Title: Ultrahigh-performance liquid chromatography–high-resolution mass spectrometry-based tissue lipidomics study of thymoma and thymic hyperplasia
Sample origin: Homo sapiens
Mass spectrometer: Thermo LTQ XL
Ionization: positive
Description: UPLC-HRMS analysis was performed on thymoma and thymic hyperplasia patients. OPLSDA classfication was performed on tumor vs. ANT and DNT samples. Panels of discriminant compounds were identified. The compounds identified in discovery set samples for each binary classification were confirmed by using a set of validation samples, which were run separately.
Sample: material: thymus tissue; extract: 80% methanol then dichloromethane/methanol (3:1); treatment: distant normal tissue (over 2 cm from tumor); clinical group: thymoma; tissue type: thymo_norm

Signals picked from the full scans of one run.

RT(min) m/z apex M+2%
16.88 186.043 4.2e3 -
16.88 265.195 3.4e3 -
16.89 436.340 3.6e4 -
16.89 205.085 1.7e4 -
16.89 113.070 6.2e3 -
16.89 171.185 6.0e3 -
16.89 175.163 5.5e3 -
16.89 114.091 4.7e3 -
16.89 596.596 4.0e3 -
16.89 544.454 3.5e3 -
16.89 111.054 3.4e3 -
16.91 158.964 8.0e3 -
16.96 900.622 1.8e4 -
16.97 874.881 6.2e4 -
16.97 875.705 6.1e4 -
16.97 901.712 3.9e4 -
16.97 931.847 3.9e4 -
16.97 875.116 2.0e4 -
16.99 875.856 4.2e4 -
16.99 273.493 2.7e4 -
16.99 429.285 2.3e4 -
16.99 218.824 1.9e4 -
16.99 221.915 1.8e4 -
16.99 849.847 1.6e4 -
16.99 488.391 8.4e3 -
17.00 905.821 6.9e4 -
17.00 218.699 5.9e4 -
17.00 196.749 5.8e4 -
17.00 283.741 5.1e4 -
17.00 225.203 3.7e4 -
17.00 218.950 2.9e4 -
17.00 901.873 2.8e4 -
17.00 921.726 2.7e4 -
17.00 956.860 2.5e4 -
17.00 794.582 2.5e4 -
17.00 875.133 2.1e4 -
17.00 874.527 2.1e4 -
17.00 225.453 2.0e4 -
17.00 875.083 1.8e4 -
17.00 965.884 1.7e4 -
17.00 883.770 1.7e4 -
17.00 212.195 1.6e4 -
17.00 874.508 1.6e4 -
17.00 875.951 1.5e4 -
17.00 198.652 1.4e4 -
17.00 875.979 1.3e4 -
17.00 941.823 1.3e4 -
17.00 151.061 1.2e4 -
17.00 875.414 1.2e4 -
17.00 196.671 1.2e4 -
17.00 222.038 1.1e4 -
17.00 315.393 1.1e4 -
17.00 172.133 1.1e4 -
17.00 524.434 1.0e4 -
17.00 196.831 9.7e3 -
17.00 198.640 9.4e3 -
17.00 212.446 7.3e3 -
17.02 900.892 4.4e4 35
17.02 198.648 3.7e4 -
17.02 900.703 3.6e4 -
17.02 875.916 2.6e4 -
17.02 854.727 2.6e4 -
17.02 904.799 2.6e4 -
17.02 900.692 2.2e4 -
17.02 874.564 2.0e4 -
17.02 874.423 2.0e4 -
17.02 900.994 2.0e4 -
17.02 429.279 1.9e4 -
17.02 618.167 1.9e4 -
17.02 875.162 1.8e4 -
17.02 900.972 1.8e4 -
17.02 928.859 1.7e4 -
17.02 918.808 1.6e4 -
17.02 857.753 1.5e4 -
17.02 874.450 1.5e4 -
17.02 944.823 1.2e4 -
17.02 241.474 1.2e4 -
17.02 875.185 1.0e4 -
17.02 916.801 9.2e3 -
17.02 281.326 8.3e3 -
17.03 905.752 7.6e4 -
17.03 874.721 6.7e4 -
17.03 875.846 5.4e4 -
17.03 895.712 4.4e4 18
17.03 874.643 3.9e4 -
17.03 922.729 2.6e4 -
17.03 198.642 2.3e4 -
17.03 848.855 2.0e4 -
17.03 875.941 1.7e4 -
17.03 901.657 1.7e4 -
17.03 601.487 1.6e4 -
17.03 602.480 1.2e4 -
17.03 827.707 1.0e4 -
17.03 870.702 9.7e3 -
17.03 869.699 9.6e3 -
17.03 136.061 8.1e3 -
17.03 976.831 8.0e3 -
17.05 196.747 4.1e4 -
17.05 876.752 2.3e4 -
17.05 190.795 8.7e3 -
17.06 103.316 4.7e4 -
17.06 853.724 3.6e4 -
17.06 856.773 2.6e4 -
17.06 958.875 1.5e4 -
17.06 919.809 1.2e4 -
17.06 601.476 7.6e3 -
17.06 871.755 5.7e3 -
17.08 103.092 4.4e4 -
17.08 780.705 8.1e3 -
17.08 550.626 4.6e3 -
17.09 931.768 1.0e4 -
17.09 437.344 7.3e3 -
17.09 151.061 6.3e3 -
17.09 388.340 5.9e3 -
17.11 978.845 1.7e4 -
17.11 151.096 6.0e3 -
17.11 957.782 5.9e3 -
17.11 186.148 4.7e3 -
17.11 281.117 4.5e3 -
17.12 324.216 5.7e4 -
17.12 980.860 5.2e4 23
17.12 105.872 1.4e4 -
17.12 841.723 1.0e4 -
17.12 844.735 6.2e3 -
17.12 124.038 5.4e3 -
17.12 857.697 4.4e3 -
17.12 948.745 4.3e3 -
17.12 123.091 4.3e3 -
17.12 833.775 4.0e3 -
17.12 143.154 3.9e3 -
17.12 228.195 3.8e3 -
17.12 885.807 3.4e3 -
17.14 280.096 4.1e3 -
17.14 105.983 3.8e3 -
17.14 300.201 3.5e3 -
17.15 942.844 2.5e4 -
17.15 893.754 1.5e4 -
17.15 867.739 1.3e4 -
17.15 100.075 6.6e3 -
17.15 858.787 6.3e3 -
17.15 815.710 5.4e3 -
17.15 117.101 4.3e3 -
17.15 172.096 3.7e3 -
17.15 203.052 3.5e3 -
17.15 112.050 3.2e3 -
17.17 436.340 3.2e4 -
17.17 829.723 1.0e4 -
17.17 250.971 5.6e3 -
17.17 818.720 5.5e3 -
17.17 709.512 4.8e3 -
17.17 236.113 3.7e3 -
17.18 114.065 9.4e3 -
17.18 158.963 8.5e3 -
17.18 883.787 6.5e3 -
17.18 113.107 5.6e3 -
17.18 909.807 5.5e3 -
17.18 162.148 5.4e3 -
17.18 352.247 5.0e3 -
17.18 304.299 4.9e3 -
17.18 114.090 3.0e3 -
17.22 112.075 6.0e3 -
17.22 228.149 4.9e3 -
17.25 877.044 1.6e4 -
17.25 877.180 1.3e4 -
17.26 103.205 7.5e4 -
17.26 103.316 4.2e4 -
17.26 878.779 3.7e4 -
17.26 897.727 3.5e4 24
17.26 196.753 3.5e4 -
17.26 219.203 3.3e4 -
17.26 273.493 2.7e4 -
17.26 877.709 2.4e4 -
17.26 225.707 2.3e4 -
17.26 877.671 2.1e4 -
17.26 877.004 2.1e4 -
17.26 958.878 1.9e4 -
17.26 877.058 1.9e4 -
17.26 219.453 1.9e4 -
17.26 794.570 1.5e4 -
17.26 877.092 1.5e4 -
17.26 225.957 1.5e4 -
17.26 903.951 1.5e4 -
17.26 577.485 1.4e4 -
17.26 198.641 1.2e4 -
17.26 219.328 1.1e4 -
17.26 882.781 1.0e4 -
17.26 931.821 9.6e3 -
17.26 222.419 9.2e3 -
17.26 885.792 7.9e3 -
17.26 196.673 7.8e3 -
17.26 198.626 6.4e3 -
17.28 923.742 3.3e4 -
17.28 854.794 2.4e4 -
17.28 198.644 2.3e4 -
17.28 965.863 1.4e4 -
17.28 618.155 1.3e4 -
17.28 920.823 1.2e4 -
17.28 877.066 1.0e4 -
17.28 986.906 1.0e4 -
17.28 946.841 1.0e4 -
17.28 603.504 9.0e3 -
17.28 933.785 8.8e3 -
17.28 872.718 8.4e3 -
17.28 196.833 7.8e3 -
17.28 212.950 7.2e3 -
17.28 604.483 4.8e3 -
17.29 956.859 7.5e4 28
17.29 103.540 4.6e4 -
17.29 196.755 3.7e4 -
17.29 283.741 3.4e4 -
17.29 876.895 3.0e4 -
17.29 903.750 1.7e4 -
17.29 429.275 1.7e4 -
17.29 198.647 1.5e4 -
17.29 960.896 1.5e4 -
17.29 884.802 1.5e4 -
17.29 903.030 1.3e4 -
17.29 903.049 1.3e4 -
17.29 212.699 1.2e4 -
17.29 1142.290 1.0e4 -
17.29 315.387 9.3e3 -
17.29 877.173 8.9e3 -
17.29 601.484 7.9e3 -
17.29 241.469 7.6e3 -
17.29 524.433 7.3e3 -
17.29 940.830 7.3e3 -
17.29 190.790 5.9e3 -
17.29 577.468 5.8e3 -
17.31 880.817 7.2e4 -
17.31 855.739 3.4e4 -
17.31 902.911 2.4e4 -
17.31 198.650 1.2e4 -
17.31 198.656 5.2e3 -
17.32 858.789 4.3e4 24
17.32 832.773 2.5e4 -
17.32 502.290 1.3e4 -
17.32 871.715 1.1e4 -
17.34 196.750 2.4e4 -
17.35 784.750 1.4e4 -
17.35 158.117 5.9e3 -
17.35 830.728 4.7e3 -
17.35 832.238 3.1e3 -
17.37 955.848 4.6e4 -
17.37 886.821 9.0e3 -
17.37 925.801 5.2e3 -
17.37 965.847 4.7e3 -
17.38 860.805 1.6e4 -
17.38 982.876 1.4e4 -
17.38 478.290 1.4e4 -
17.40 834.788 1.3e4 -
17.40 895.769 7.4e3 -
17.40 700.524 5.2e3 -
17.40 889.836 5.1e3 -
17.40 911.740 3.4e3 -
17.42 944.860 2.5e4 21
17.42 110.059 9.3e3 -
17.42 869.753 8.8e3 -
17.42 808.772 5.8e3 -
17.42 922.784 4.0e3 -
17.42 819.725 3.0e3 -
17.42 161.070 3.0e3 -
17.43 942.843 7.3e3 -
17.43 793.708 4.6e3 -
17.43 173.201 4.6e3 -
17.43 492.403 4.4e3 -
17.45 858.758 8.2e3 -
17.45 862.821 5.0e3 -
17.45 109.075 3.2e3 -
17.46 413.264 3.5e3 -
17.46 720.551 3.0e3 -
17.46 783.724 2.9e3 -
17.50 106.543 3.6e3 -
17.50 174.112 3.4e3 -
17.51 103.429 5.0e4 -
17.51 103.540 3.0e4 -
17.51 935.799 1.3e4 -
17.51 951.772 3.0e3 -
17.53 103.653 7.3e4 -
17.53 103.764 4.0e4 -
17.53 925.757 2.1e4 19
17.53 196.754 1.4e4 -
17.53 226.211 6.6e3 -
17.53 905.752 5.8e3 -
17.53 130.122 5.8e3 -
17.53 948.855 5.3e3 -
17.53 822.786 4.0e3 -
17.53 946.844 3.6e3 -
17.55 883.769 3.7e4 16
17.55 100.873 1.9e4 -
17.55 899.744 1.0e4 -
17.55 984.890 7.0e3 -
17.55 876.779 6.6e3 -
17.55 429.266 6.2e3 -
17.55 226.461 5.0e3 -
17.55 219.707 4.5e3 -
17.55 848.802 4.1e3 -
17.55 987.912 3.4e3 -
17.55 198.634 3.1e3 -
17.55 989.929 3.0e3 -
17.56 116.143 7.1e4 -
17.56 904.870 2.7e4 -
17.56 905.873 1.8e4 -
17.56 860.804 1.7e4 -
17.56 857.754 1.2e4 -
17.56 196.756 1.1e4 -
17.56 906.813 7.4e3 -
17.56 198.647 6.1e3 -
17.56 279.151 3.2e3 -
17.58 878.776 1.6e4 -
17.58 861.808 1.6e4 -
17.58 878.848 1.2e4 -
17.58 886.819 7.5e3 -
17.58 932.914 6.7e3 -
17.58 878.759 6.0e3 -
17.58 781.708 4.9e3 -
17.58 196.154 3.5e3 -
17.58 605.517 2.9e3 -
17.59 502.290 9.3e3 -
17.61 786.767 1.7e4 -
17.61 760.750 7.1e3 -
17.61 480.306 4.0e3 -
17.61 914.853 3.0e3 -
17.64 946.877 1.4e4 -
17.64 728.556 4.0e3 -
17.66 918.845 3.2e4 -
17.66 862.820 1.3e4 -
17.66 836.803 9.8e3 -
17.66 890.849 5.9e3 -
17.66 810.788 3.7e3 -
17.66 916.864 3.4e3 -
17.66 550.626 3.0e3 -
17.66 223.075 2.9e3 -
17.68 892.830 5.5e4 -
17.68 866.815 2.8e4 -
17.68 478.290 8.9e3 -
17.68 888.834 6.8e3 -
17.69 196.754 8.6e3 -
17.73 806.793 5.3e3 -
17.78 960.893 5.9e4 17
17.78 958.876 3.4e4 -
17.78 103.653 1.3e4 -
17.78 937.815 6.1e3 -
17.78 904.808 3.9e3 -
17.78 103.764 3.7e3 -
17.80 100.762 3.2e4 -
17.80 100.874 1.7e4 -
17.80 911.799 1.4e4 19
17.80 986.907 1.2e4 -
17.80 927.774 5.4e3 -
17.81 103.877 1.0e4 -
17.81 196.750 7.1e3 -
17.81 100.986 3.1e3 -
17.81 901.759 3.0e3 -
17.83 885.784 7.8e3 29
